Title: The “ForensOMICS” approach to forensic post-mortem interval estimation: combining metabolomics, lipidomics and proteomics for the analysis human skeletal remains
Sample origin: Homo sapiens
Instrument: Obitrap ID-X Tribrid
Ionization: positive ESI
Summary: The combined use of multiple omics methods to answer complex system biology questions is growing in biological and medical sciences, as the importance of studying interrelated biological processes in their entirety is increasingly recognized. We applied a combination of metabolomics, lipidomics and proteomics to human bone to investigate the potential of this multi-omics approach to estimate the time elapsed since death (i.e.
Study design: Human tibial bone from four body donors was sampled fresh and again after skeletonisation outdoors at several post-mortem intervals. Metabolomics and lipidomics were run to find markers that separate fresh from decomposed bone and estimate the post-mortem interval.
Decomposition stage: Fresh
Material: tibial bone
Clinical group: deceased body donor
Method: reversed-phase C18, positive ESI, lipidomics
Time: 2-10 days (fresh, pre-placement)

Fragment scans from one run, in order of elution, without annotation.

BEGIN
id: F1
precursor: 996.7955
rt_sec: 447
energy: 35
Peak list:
211.9956;799
237.7928;796
341.7440;860
343.9377;858
519.4718;1000
701.2156;868
END

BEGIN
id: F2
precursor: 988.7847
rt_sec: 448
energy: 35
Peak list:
111.0072;462
189.2104;566
202.9175;519
247.7402;549
293.2109;1000
344.7615;484
402.8910;633
704.5532;632
753.5928;582
791.1903;552
912.9955;614
END

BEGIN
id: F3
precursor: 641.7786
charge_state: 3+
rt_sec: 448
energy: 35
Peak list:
163.2237;182
173.0812;170
173.1565;158
173.4548;476
173.4643;1000
177.1121;307
185.7906;179
203.5274;164
213.7863;187
221.1393;216
231.1259;187
241.2167;375
303.2758;190
317.5172;189
347.4915;213
370.1832;212
429.2327;350
484.9183;207
739.2123;264
1004.0543;266
1114.0321;234
1321.5271;203
END

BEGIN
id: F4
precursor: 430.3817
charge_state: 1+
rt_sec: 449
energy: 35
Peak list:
135.8999;130
164.0833;351
165.0912;1000
166.0872;112
166.0948;570
192.2162;101
282.9353;123
294.8788;191
386.7486;144
404.3514;130
END

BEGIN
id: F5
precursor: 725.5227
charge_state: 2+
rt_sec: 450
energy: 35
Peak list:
133.0859;536
134.0894;135
173.4599;1000
177.1123;254
178.1157;93
219.8606;67
221.6406;82
222.1419;75
337.2755;86
356.8000;65
386.3728;99
430.2512;79
504.7662;75
571.5305;71
652.2566;80
718.0123;121
831.5283;80
900.3817;78
917.5762;78
1056.0128;87
1170.8591;110
1288.1108;77
END

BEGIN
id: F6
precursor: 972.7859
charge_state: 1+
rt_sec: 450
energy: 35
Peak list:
104.9905;221
107.0317;213
119.0853;257
141.8932;266
277.2165;622
278.7241;366
293.2100;341
333.3886;364
352.3592;356
430.7432;393
441.4688;390
446.2031;382
597.4904;409
598.6714;433
615.4993;1000
627.4656;945
791.6200;453
875.7123;445
891.7075;456
938.4457;398
END

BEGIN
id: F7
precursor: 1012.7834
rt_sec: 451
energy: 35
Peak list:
120.0555;186
124.0405;172
126.0487;173
128.0970;221
133.0862;207
140.8186;242
155.8986;299
177.1268;220
195.0776;264
211.9007;279
219.1356;217
234.2040;279
321.7585;262
470.2802;291
501.7795;290
604.0260;284
890.2053;314
1012.7864;1000
END

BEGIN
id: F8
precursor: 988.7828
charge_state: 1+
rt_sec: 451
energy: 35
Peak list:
102.0734;352
102.1032;338
106.1424;391
114.1070;361
119.8326;388
136.0967;415
138.0402;464
138.9562;450
153.0294;459
153.9635;469
214.2472;492
287.1374;669
290.2299;704
313.7435;644
470.2236;686
490.3683;616
822.0331;757
988.7861;1000
END

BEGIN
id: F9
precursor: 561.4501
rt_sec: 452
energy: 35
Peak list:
88.8981;31
159.9713;29
168.8513;29
191.7722;35
204.8008;40
243.2202;32
255.1864;30
263.1650;88
291.1595;158
356.8494;39
561.4500;1000
END

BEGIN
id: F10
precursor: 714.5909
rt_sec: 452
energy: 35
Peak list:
89.0602;663
133.0871;659
184.0738;496
201.1500;494
238.8593;495
259.1710;743
268.9211;522
283.2661;973
318.1926;507
352.8358;507
365.0866;532
367.3388;1000
381.8771;588
382.8078;497
451.2253;516
556.0815;551
564.0734;566
564.3392;662
END

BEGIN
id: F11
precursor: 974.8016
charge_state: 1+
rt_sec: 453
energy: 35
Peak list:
98.1009;131
111.9752;168
116.1218;182
138.0882;190
141.9537;222
164.8768;290
221.8439;245
233.2871;220
372.7359;269
599.5057;608
601.8784;277
611.4678;463
615.4982;481
617.5134;444
629.4797;516
793.6336;311
875.7076;457
893.7232;1000
END

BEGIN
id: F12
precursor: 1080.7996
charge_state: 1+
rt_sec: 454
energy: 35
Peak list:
110.9138;565
114.9598;499
133.0860;1000
142.0086;602
156.8203;695
177.1126;959
195.9707;776
214.0275;888
386.8608;743
685.0352;797
810.3569;765
END

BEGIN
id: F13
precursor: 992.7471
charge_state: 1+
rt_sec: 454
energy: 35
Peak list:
120.0046;298
121.8892;263
128.1491;288
133.0860;1000
134.0892;307
199.8451;417
308.9858;413
341.1891;504
350.1887;404
853.2512;479
976.7232;475
END

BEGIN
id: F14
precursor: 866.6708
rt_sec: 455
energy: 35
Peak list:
90.0628;295
90.0819;246
97.1245;286
99.1272;346
119.0867;339
123.1643;370
133.0859;1000
242.7287;439
250.0563;519
326.3089;519
364.1435;594
506.9606;514
END

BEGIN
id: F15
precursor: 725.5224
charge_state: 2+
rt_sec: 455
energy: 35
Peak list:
131.8509;76
133.0860;1000
133.4775;71
173.4558;681
173.4654;621
177.1122;365
207.9983;87
221.1384;215
222.9105;114
240.3470;97
276.4774;93
305.2150;93
413.7032;121
438.8665;92
460.8959;96
725.5270;202
960.5984;123
1087.4878;104
1169.8636;131
1341.0662;113
1448.8422;114
END

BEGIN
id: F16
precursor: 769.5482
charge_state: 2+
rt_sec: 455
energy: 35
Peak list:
131.0704;73
133.0859;1000
134.0894;68
173.4543;190
173.4640;515
175.0965;78
177.1123;498
184.0740;67
221.1388;259
243.1523;79
265.1652;119
341.3423;219
353.2172;84
385.3708;129
761.0327;204
761.5383;163
769.5491;219
960.5922;92
1004.6241;68
1048.6467;97
1092.6746;112
1301.9221;67
END

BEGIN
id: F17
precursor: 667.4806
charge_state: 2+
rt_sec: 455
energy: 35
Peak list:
133.0860;591
134.0890;90
173.4607;1000
177.1122;271
180.8094;59
199.1257;86
220.9187;60
221.1383;187
265.4814;70
276.4405;62
308.0251;60
314.0116;63
314.3134;66
329.5843;60
353.2166;90
357.5834;65
358.4620;66
358.7989;62
507.1771;70
568.7532;61
678.1802;75
1141.8269;74
END

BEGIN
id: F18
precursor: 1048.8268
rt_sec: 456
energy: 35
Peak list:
119.8942;51
134.9780;61
270.7603;85
309.2793;1000
556.9971;79
974.9865;84
1048.8237;154
END

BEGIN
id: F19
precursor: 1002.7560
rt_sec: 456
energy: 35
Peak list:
104.8841;451
118.0595;596
119.8471;530
139.9659;649
199.9507;866
202.9108;874
203.0449;806
244.8104;693
300.9946;836
336.9118;760
541.8253;969
615.7651;863
671.4520;1000
END

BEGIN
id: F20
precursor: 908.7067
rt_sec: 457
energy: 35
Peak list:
97.9389;92
98.9765;104
126.9745;125
128.8634;148
133.0860;185
135.8318;154
135.8460;153
148.1328;137
171.8539;151
220.1644;155
612.4700;222
694.3592;181
908.7008;1000
END

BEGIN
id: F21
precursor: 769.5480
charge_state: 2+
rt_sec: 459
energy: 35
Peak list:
133.0860;1000
173.4591;970
175.0965;107
177.1122;534
199.1256;91
221.1385;329
283.1761;98
309.1895;122
341.3419;161
353.2185;149
385.3678;163
440.1168;85
563.0344;81
634.8961;93
761.0314;128
769.5483;389
1004.6179;86
1124.8143;85
1212.8842;107
1213.8872;85
1235.9514;80
1410.5820;93
END

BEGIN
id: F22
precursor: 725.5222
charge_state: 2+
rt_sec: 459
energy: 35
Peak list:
133.0860;1000
173.4563;517
173.4657;343
175.0967;80
177.1123;435
178.1159;98
208.1405;74
219.1224;104
221.1386;228
341.3403;81
353.2191;112
385.3685;102
521.4565;104
592.8928;74
691.5531;81
718.0121;131
829.5253;77
918.5806;76
1004.6202;98
1023.4581;80
1213.8849;105
1257.9070;115
END

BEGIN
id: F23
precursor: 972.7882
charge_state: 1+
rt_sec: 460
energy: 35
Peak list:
124.0443;202
128.9102;181
146.8715;232
221.0261;310
259.2061;350
277.2170;685
330.3916;300
340.8418;390
351.2563;331
517.9260;309
599.5032;473
615.4984;1000
627.4642;394
875.7130;759
891.7078;472
909.7124;393
END

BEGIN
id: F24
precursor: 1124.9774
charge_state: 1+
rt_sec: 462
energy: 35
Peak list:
117.0911;13
133.0859;55
177.1122;27
274.0762;10
297.3143;11
341.3426;18
385.3680;22
560.5016;1000
587.4655;230
593.0999;10
1107.8002;32
END

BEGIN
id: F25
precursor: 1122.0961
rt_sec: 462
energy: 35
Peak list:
113.9036;12
113.9424;11
127.9065;10
173.9648;16
212.1150;15
252.2691;91
253.2723;28
264.2690;1000
265.2724;366
282.2799;99
283.2830;41
502.4996;73
503.5022;70
520.5095;727
521.5127;631
531.6851;19
673.4154;22
925.5784;22
1113.2195;20
END

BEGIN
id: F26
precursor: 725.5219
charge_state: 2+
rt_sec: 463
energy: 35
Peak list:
133.0860;1000
154.0903;65
173.4551;251
173.4646;464
176.8010;64
177.1123;523
199.1251;83
221.1385;263
229.6516;115
288.1161;65
341.3421;144
582.6581;72
624.3898;117
688.9600;69
717.0063;87
725.5210;110
872.5362;111
960.5895;74
991.1403;77
1019.0868;73
1073.4576;82
1256.9086;96
END

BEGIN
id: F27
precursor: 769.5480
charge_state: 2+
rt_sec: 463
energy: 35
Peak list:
133.0859;614
136.9636;71
150.4268;72
173.4561;1000
173.4657;752
175.5055;111
177.1123;350
177.3072;91
178.1160;89
197.0788;81
199.1257;184
221.1390;181
271.3281;91
304.5975;93
326.3407;100
353.2183;194
628.5425;189
761.5352;102
1300.9371;143
END

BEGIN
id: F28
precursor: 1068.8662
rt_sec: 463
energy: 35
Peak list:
108.1260;546
147.0148;580
153.1325;613
157.9736;688
362.1013;769
407.4464;700
487.5126;746
793.6936;910
1059.6676;1000
END

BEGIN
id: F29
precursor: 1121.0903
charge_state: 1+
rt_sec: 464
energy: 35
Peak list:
252.2689;83
256.2639;15
264.2689;1000
282.2795;124
490.4990;15
502.4994;70
520.5096;763
END

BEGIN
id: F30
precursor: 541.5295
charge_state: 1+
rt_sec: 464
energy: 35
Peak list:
82.0652;48
89.0598;79
103.0393;24
133.0861;47
241.2164;21
252.2691;53
253.2726;88
254.2759;68
255.2789;23
264.2691;422
265.2725;1000
266.2758;795
267.2791;225
282.2797;32
283.2830;107
284.2866;76
285.2895;37
327.2018;35
328.2060;36
505.5100;93
521.5117;34
523.5200;406
END

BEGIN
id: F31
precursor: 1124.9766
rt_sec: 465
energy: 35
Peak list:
117.0910;40
133.0859;149
161.1171;21
177.1124;59
200.9240;19
264.2689;75
265.0802;20
265.2723;59
309.1908;22
341.3423;54
385.3697;41
410.8176;19
521.5133;41
522.5175;51
523.5203;33
554.6108;20
560.5018;1000
561.5047;32
586.5186;25
587.4657;261
965.8011;20
1107.7983;55
END

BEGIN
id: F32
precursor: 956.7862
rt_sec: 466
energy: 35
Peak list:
119.8449;119
127.8336;177
156.0228;125
208.0916;154
253.7466;168
598.5193;236
649.1524;188
875.7142;1000
END

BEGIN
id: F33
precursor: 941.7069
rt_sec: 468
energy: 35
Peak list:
101.1376;102
119.8903;135
187.1165;169
196.8163;163
468.3636;191
519.3344;198
542.8369;235
853.6151;427
941.7106;1000
END

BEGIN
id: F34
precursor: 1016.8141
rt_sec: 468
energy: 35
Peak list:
125.8746;770
163.9769;1000
248.0910;973
249.9923;889
325.6744;883
544.9241;951
586.8831;967
827.2475;918
END

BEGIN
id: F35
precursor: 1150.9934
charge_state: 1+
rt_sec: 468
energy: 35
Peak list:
560.5017;1000
613.4809;398
END

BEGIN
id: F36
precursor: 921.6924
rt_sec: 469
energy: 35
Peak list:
99.8938;86
111.0957;87
111.1169;140
119.8519;111
119.8570;98
127.0444;93
133.0862;205
198.8033;143
208.8692;130
220.1628;120
229.2472;138
241.7786;138
317.7575;150
458.3889;140
476.7572;160
581.7057;156
762.0574;160
904.6667;194
921.6870;1000
END

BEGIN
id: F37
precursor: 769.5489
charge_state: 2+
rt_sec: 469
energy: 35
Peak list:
131.0702;81
133.0859;1000
173.4619;737
177.1123;457
192.0941;71
207.6390;94
214.5097;73
221.1389;322
265.6097;67
341.3423;148
353.2176;96
385.3707;86
459.1320;78
463.3224;71
510.9428;78
761.0354;88
769.5511;236
817.6357;90
913.9611;92
960.6218;87
1064.5793;78
1301.9357;93
END

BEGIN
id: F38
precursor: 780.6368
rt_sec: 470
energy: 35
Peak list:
93.9992;411
109.1011;615
166.8178;812
225.2540;1000
276.0508;793
628.7756;931
END

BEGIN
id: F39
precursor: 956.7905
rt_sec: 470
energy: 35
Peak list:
125.1687;134
432.4522;173
531.3671;174
781.9413;170
875.7130;1000
875.8115;196
END

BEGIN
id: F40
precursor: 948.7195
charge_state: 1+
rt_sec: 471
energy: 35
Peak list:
95.0853;293
105.0875;271
129.9917;347
133.0860;1000
142.1815;310
177.1122;620
347.2707;474
407.0231;466
526.6664;483
747.7114;578
748.3727;497
895.3087;533
931.7004;633
END

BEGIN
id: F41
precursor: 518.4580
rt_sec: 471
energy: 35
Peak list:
89.0597;925
129.8441;298
133.0860;602
135.0140;369
148.8966;319
151.0967;1000
227.2024;486
397.7245;328
416.2095;475
END

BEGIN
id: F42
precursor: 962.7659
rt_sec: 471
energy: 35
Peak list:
101.8681;254
114.8728;282
161.0347;399
205.2399;427
293.2122;1000
300.1447;800
507.6531;458
631.4929;609
796.3442;548
828.9554;537
END

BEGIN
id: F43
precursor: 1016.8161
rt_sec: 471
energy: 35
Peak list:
115.9251;396
161.8300;626
227.0805;621
263.1671;771
408.8370;651
418.8143;772
449.7765;745
493.3252;693
591.3102;793
627.0832;686
680.9868;837
766.1841;848
1016.8099;1000
END

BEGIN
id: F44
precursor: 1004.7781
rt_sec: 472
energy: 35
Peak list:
105.9089;139
107.9537;151
109.1013;124
122.1224;129
141.8307;176
268.1891;202
283.1402;219
295.3229;227
309.2796;1000
356.1092;204
376.0262;262
514.2171;222
562.9665;224
586.5186;306
650.5259;219
887.3417;220
END

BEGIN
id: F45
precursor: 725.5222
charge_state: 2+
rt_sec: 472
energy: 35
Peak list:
131.0702;82
133.0859;879
134.0892;105
173.4603;653
175.0965;75
177.1123;328
178.1157;75
199.1255;112
219.1232;76
221.1387;196
341.3419;78
353.2186;77
367.3371;447
384.3362;92
385.3694;75
685.4359;1000
717.5107;96
718.0087;86
1081.8027;85
1125.8188;74
1213.8794;67
1257.8983;78
END

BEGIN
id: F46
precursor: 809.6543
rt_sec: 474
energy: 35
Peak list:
100.1121;14
103.0122;13
125.0000;63
145.1704;17
157.8028;13
184.0736;1000
314.2025;15
328.8714;17
497.8346;16
749.4164;43
809.6530;34
END

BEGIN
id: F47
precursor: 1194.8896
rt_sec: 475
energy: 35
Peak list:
109.0845;14
157.9306;16
160.1023;21
162.1604;16
327.0789;212
329.2161;26
344.9157;25
358.6744;22
383.1422;311
439.2046;469
487.7619;21
489.2262;22
495.2675;929
551.3298;582
607.3925;356
663.4551;1000
663.5198;45
685.4286;28
700.2911;22
END

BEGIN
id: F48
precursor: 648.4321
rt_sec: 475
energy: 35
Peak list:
153.8117;835
202.2587;837
216.9986;872
285.8527;835
410.9027;852
433.4623;1000
END

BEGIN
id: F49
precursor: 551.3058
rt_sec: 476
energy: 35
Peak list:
89.0599;454
176.0902;304
278.1681;297
292.7301;312
293.2220;330
327.0778;591
341.4186;321
359.2608;355
383.1412;364
439.2055;662
460.1222;290
495.2671;1000
512.4139;334
531.6514;288
END

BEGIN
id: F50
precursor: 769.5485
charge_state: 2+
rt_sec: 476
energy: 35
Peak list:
133.0860;120
139.9271;18
151.3960;22
151.6546;19
169.0303;18
173.4585;464
177.1124;52
184.0736;1000
189.1066;21
221.1396;20
228.0705;24
230.1532;22
264.3131;21
309.1922;24
373.1593;25
685.4381;148
686.4415;148
771.6333;49
1492.0186;28
END

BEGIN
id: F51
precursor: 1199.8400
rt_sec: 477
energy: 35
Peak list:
143.9355;11
192.7676;12
217.2467;15
251.3092;12
255.0005;13
277.2370;14
282.2796;19
289.3347;14
290.7007;12
316.3893;15
373.2639;14
537.3952;1000
537.5358;18
645.2994;13
664.9296;14
685.4359;438
END

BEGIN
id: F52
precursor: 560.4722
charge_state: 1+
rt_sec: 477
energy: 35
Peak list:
80.0486;855
132.9271;770
151.1855;985
235.9255;863
331.7190;1000
413.1204;972
450.6649;969
495.2359;867
550.0566;882
END

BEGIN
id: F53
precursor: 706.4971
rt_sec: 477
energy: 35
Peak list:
282.8622;12
327.0810;197
383.1450;386
439.2077;527
474.8359;12
495.2086;28
495.2271;24
495.2711;1000
551.3337;455
566.2911;11
607.3970;645
663.4602;821
END

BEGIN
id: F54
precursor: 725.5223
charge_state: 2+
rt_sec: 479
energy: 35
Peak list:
133.0859;230
134.0894;30
170.4599;24
173.4550;139
173.4645;214
173.5597;23
177.1122;64
204.6072;23
208.3302;24
221.1391;28
283.1740;29
367.3358;36
395.9309;32
527.7043;26
685.4363;1000
686.4398;521
723.6593;29
731.5477;36
799.4254;31
941.7236;29
END

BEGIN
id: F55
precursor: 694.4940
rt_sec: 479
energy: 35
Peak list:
102.9115;75
117.9697;81
155.9309;117
159.0093;93
182.9897;72
276.6991;91
327.0789;108
383.1421;399
439.2041;510
495.2668;771
551.3297;390
607.3920;540
663.4553;1000
END

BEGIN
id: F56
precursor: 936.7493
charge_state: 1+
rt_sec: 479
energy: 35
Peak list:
95.0856;767
109.1014;406
123.1268;358
127.1681;357
133.1014;482
169.9570;480
215.9950;458
224.9556;462
228.9271;466
243.2127;477
270.1876;477
409.8468;608
425.2471;581
432.0854;580
467.3734;1000
485.1736;624
522.5438;557
575.5024;597
686.4404;824
719.5093;533
761.5898;606
886.3840;682
END

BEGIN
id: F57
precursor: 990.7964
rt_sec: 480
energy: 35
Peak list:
107.0478;379
108.9511;389
113.0115;358
206.7832;561
242.1037;675
328.1768;1000
420.3966;688
427.3713;657
446.9541;628
457.4158;613
489.3546;666
517.6718;679
533.4138;706
602.0538;698
773.3400;855
END

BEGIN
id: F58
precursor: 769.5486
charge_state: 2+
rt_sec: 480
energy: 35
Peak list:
133.0860;1000
134.0898;80
173.4578;784
173.4676;151
177.1122;414
184.0734;229
199.1255;148
221.1386;210
243.1523;112
265.1653;102
341.3420;139
353.2172;91
385.3686;118
430.8651;78
685.4358;205
769.5519;259
1092.6796;77
1136.6860;103
1213.8843;111
1300.9257;101
1301.9283;101
1345.9452;95
END

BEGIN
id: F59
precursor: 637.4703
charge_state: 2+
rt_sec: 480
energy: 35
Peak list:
133.0859;17
173.4592;128
300.0616;18
359.2576;14
639.4971;1000
END

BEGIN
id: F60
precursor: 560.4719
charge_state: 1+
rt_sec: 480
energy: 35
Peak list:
76.0893;866
137.1413;725
143.0165;1000
252.1839;768
303.0780;900
369.3542;989
433.8710;757
515.8826;768
END

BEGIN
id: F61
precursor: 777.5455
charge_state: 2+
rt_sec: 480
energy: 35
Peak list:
133.0860;78
133.0946;69
135.3035;68
140.2064;67
147.4904;63
163.6634;83
170.1171;63
173.4538;273
173.4633;1000
261.3350;76
331.0851;86
385.8005;84
482.3557;148
500.8141;95
507.3712;118
517.3373;92
552.1565;89
574.4925;134
744.5837;209
779.5812;177
1122.4686;97
1547.2916;92
END

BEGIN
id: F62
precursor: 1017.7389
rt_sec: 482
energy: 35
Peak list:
104.1182;180
114.9118;181
133.1565;250
307.0297;227
316.6667;268
355.2834;1000
391.8225;256
444.3157;254
529.5327;274
540.9802;282
END

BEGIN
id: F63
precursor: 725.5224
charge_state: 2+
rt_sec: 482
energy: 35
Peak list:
133.0860;1000
173.4564;732
173.4659;466
177.1123;431
221.1384;239
246.8796;108
338.9789;107
341.3428;139
353.2187;125
368.3422;140
385.3690;169
415.2552;115
576.5077;152
685.4370;218
725.5244;243
917.5775;115
995.7581;108
1124.8204;131
1125.8455;115
1212.8826;128
1255.9149;118
1446.2953;110
END
